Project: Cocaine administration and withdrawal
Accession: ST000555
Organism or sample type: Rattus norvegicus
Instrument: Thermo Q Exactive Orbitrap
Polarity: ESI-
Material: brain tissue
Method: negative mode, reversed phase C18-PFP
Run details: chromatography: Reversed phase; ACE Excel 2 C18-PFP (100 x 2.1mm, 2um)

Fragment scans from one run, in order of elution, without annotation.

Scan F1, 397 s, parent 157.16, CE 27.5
<pre>
157.04:100
139.02:6
112.98:5
137.98:2
99.02:1
136.93:1
95.19:1
113.92:1
111.18:1
100.96:1
129.92:1
111.98:1
71.03:1
</pre>

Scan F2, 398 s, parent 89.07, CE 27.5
<pre>
88.98:100
88.00:7
</pre>

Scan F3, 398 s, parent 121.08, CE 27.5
<pre>
120.92:100
77.08:4
92.94:1
</pre>

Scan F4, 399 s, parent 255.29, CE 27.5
<pre>
236.91:100
246.93:22
236.21:17
196.84:6
245.78:4
238.87:4
241.93:4
237.96:4
193.26:4
255.30:3
125.02:3
171.17:2
199.09:2
184.96:2
</pre>

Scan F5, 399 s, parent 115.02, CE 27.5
<pre>
114.99:100
70.91:2
96.92:1
112.02:1
</pre>

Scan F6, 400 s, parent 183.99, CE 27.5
<pre>
139.09:100
165.04:100
89.05:60
69.01:20
101.08:18
153.66:17
124.95:17
123.79:16
165.88:15
125.95:12
113.05:11
145.16:8
155.36:8
166.97:7
56.98:7
108.94:6
140.24:6
140.88:5
100.36:5
80.90:4
138.47:4
156.07:4
70.97:4
162.75:4
134.80:4
122.97:3
97.17:3
92.87:3
</pre>

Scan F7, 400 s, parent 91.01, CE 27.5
<pre>
90.89:100
71.00:8
58.94:5
88.95:4
</pre>

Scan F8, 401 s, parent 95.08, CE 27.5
<pre>
94.90:100
</pre>

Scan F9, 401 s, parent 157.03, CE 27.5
<pre>
157.03:100
113.03:7
139.08:4
100.98:1
94.91:1
127.16:1
111.14:1
125.05:1
126.16:1
</pre>

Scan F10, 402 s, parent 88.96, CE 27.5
<pre>
88.94:100
88.05:4
</pre>

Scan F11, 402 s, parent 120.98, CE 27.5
<pre>
120.94:100
76.89:2
92.88:1
</pre>

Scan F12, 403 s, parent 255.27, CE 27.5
<pre>
237.02:100
246.53:37
255.20:34
236.14:26
211.04:22
238.03:13
112.85:8
195.32:8
198.98:5
192.06:4
228.05:3
233.91:3
222.27:3
209.73:2
</pre>

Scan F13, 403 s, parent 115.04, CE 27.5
<pre>
115.02:100
97.05:2
71.11:2
</pre>

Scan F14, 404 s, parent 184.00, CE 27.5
<pre>
138.87:100
165.03:86
89.02:53
165.85:27
100.97:22
155.05:15
153.28:13
97.09:11
72.93:10
141.01:10
113.16:9
140.16:8
110.14:7
151.90:7
69.08:7
167.19:6
156.16:6
128.91:6
125.27:6
168.04:5
122.91:5
92.04:5
126.15:5
102.00:4
183.86:4
57.09:4
98.12:4
162.46:3
</pre>

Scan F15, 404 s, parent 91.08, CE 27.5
<pre>
90.93:100
70.96:7
58.93:7
89.02:2
</pre>

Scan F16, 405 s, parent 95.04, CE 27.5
<pre>
94.90:100
93.93:9
</pre>

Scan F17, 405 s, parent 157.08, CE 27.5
<pre>
157.13:100
112.98:7
139.01:3
110.82:2
127.79:1
140.18:1
130.16:1
138.04:1
98.99:1
</pre>

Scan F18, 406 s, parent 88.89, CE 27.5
<pre>
88.94:100
70.93:1
</pre>

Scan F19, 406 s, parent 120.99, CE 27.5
<pre>
120.85:100
76.98:4
</pre>

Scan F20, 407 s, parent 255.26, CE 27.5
<pre>
236.80:100
246.05:17
255.03:11
211.01:8
237.89:6
196.91:4
226.97:3
184.60:3
212.80:3
198.10:3
212.05:2
</pre>

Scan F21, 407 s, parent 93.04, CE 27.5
<pre>
93.01:100
90.95:1
</pre>

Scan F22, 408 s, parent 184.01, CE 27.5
<pre>
139.08:100
165.00:93
89.00:34
166.14:20
140.09:14
155.10:11
101.10:10
120.89:10
113.02:7
109.03:7
70.92:5
56.88:5
111.13:5
102.11:4
138.20:4
92.91:3
150.97:3
124.84:3
184.16:3
84.16:3
153.06:3
127.08:3
95.08:2
124.19:2
</pre>

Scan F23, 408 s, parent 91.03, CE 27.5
<pre>
90.93:100
70.96:6
59.04:5
89.04:4
</pre>

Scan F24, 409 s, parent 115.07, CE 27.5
<pre>
115.03:100
96.99:4
71.01:1
</pre>

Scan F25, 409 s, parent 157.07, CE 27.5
<pre>
157.11:100
113.03:7
139.07:6
101.10:3
128.04:2
112.14:2
111.00:2
98.95:1
97.06:1
129.07:1
137.99:1
83.06:1
146.83:1
</pre>

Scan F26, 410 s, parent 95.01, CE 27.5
<pre>
94.87:100
94.01:12
</pre>

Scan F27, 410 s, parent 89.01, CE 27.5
<pre>
88.93:100
70.90:1
59.09:1
</pre>

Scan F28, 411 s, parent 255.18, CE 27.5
<pre>
236.76:100
255.16:31
210.90:28
245.53:17
224.06:9
237.82:9
246.20:9
112.92:7
226.76:4
198.29:4
240.59:3
247.42:3
124.93:2
165.08:2
197.03:2
</pre>

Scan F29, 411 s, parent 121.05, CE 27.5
<pre>
120.96:100
77.04:5
</pre>

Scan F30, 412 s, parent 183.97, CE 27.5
<pre>
164.91:100
139.08:80
89.04:49
100.98:22
121.03:18
154.94:15
123.05:11
124.88:11
138.10:10
108.93:9
166.03:9
123.91:7
141.09:7
156.08:6
122.00:6
69.20:6
56.75:5
91.30:4
118.88:4
72.89:4
152.90:4
154.18:4
82.90:4
92.03:4
156.90:3
93.08:3
111.02:3
139.92:3
</pre>

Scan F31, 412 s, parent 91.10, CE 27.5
<pre>
91.04:100
70.98:8
58.96:6
89.02:5
60.97:1
</pre>

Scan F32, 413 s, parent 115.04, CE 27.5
<pre>
114.91:100
97.02:2
71.04:2
</pre>

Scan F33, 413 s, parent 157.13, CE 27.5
<pre>
157.01:100
113.04:9
138.88:6
138.18:3
112.10:2
101.08:1
71.04:1
129.89:1
128.03:1
99.10:1
114.10:1
</pre>

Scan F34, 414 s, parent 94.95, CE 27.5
<pre>
94.88:100
94.07:13
</pre>

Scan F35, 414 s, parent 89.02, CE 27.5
<pre>
88.91:100
88.00:6
</pre>

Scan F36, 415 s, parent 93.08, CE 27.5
<pre>
92.85:100
</pre>

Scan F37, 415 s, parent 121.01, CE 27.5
<pre>
120.91:100
77.01:4
92.98:1
</pre>

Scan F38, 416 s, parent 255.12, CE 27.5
<pre>
236.98:100
255.18:30
245.34:21
237.79:18
235.99:18
210.98:15
233.86:10
247.12:8
175.45:6
158.96:5
98.39:2
</pre>

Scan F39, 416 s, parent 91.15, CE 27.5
<pre>
90.93:100
71.00:6
58.91:6
88.97:4
</pre>

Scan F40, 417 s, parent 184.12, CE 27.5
<pre>
164.98:100
139.10:95
88.99:39
108.99:33
92.96:31
141.00:23
124.83:19
123.15:15
56.85:15
152.99:14
139.92:14
96.93:10
167.21:9
155.31:7
121.94:7
152.14:6
166.25:5
136.92:5
92.11:5
157.04:3
120.89:3
174.14:3
90.13:3
107.36:3
146.55:2
111.13:2
</pre>

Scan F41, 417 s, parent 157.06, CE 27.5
<pre>
156.98:100
139.01:6
112.93:5
110.80:2
71.05:1
126.89:1
115.93:1
</pre>

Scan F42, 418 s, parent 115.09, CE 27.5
<pre>
114.98:100
70.91:3
97.09:1
</pre>

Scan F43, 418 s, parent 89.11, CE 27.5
<pre>
89.03:100
88.06:10
</pre>

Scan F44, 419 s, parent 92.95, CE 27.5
<pre>
92.95:100
</pre>

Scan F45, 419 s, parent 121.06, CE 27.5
<pre>
120.93:100
77.04:7
93.00:1
</pre>

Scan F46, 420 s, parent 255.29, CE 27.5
<pre>
236.85:100
255.26:37
210.85:30
246.21:27
236.23:25
237.79:13
181.46:10
226.99:8
167.16:5
224.19:4
183.24:4
154.10:4
246.92:3
211.68:3
241.07:3
233.10:3
155.08:2
</pre>

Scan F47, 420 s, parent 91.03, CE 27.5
<pre>
90.99:100
70.99:7
58.98:4
88.95:3
</pre>

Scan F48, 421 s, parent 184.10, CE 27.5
<pre>
88.99:100
138.86:96
164.90:80
141.02:26
167.14:22
137.14:20
125.12:19
165.84:18
151.11:15
155.11:14
123.97:12
109.02:12
101.13:9
122.96:9
96.97:7
57.12:7
147.13:6
69.13:6
139.90:6
102.12:6
153.05:4
82.93:4
112.77:3
59.08:3
95.99:3
156.23:2
92.12:2
</pre>

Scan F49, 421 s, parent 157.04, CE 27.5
<pre>
157.13:100
113.04:5
138.98:5
113.98:1
101.04:1
136.94:1
87.04:1
</pre>

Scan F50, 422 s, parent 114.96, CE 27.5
<pre>
114.89:100
96.91:4
70.93:1
</pre>

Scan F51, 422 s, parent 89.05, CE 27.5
<pre>
88.86:100
</pre>
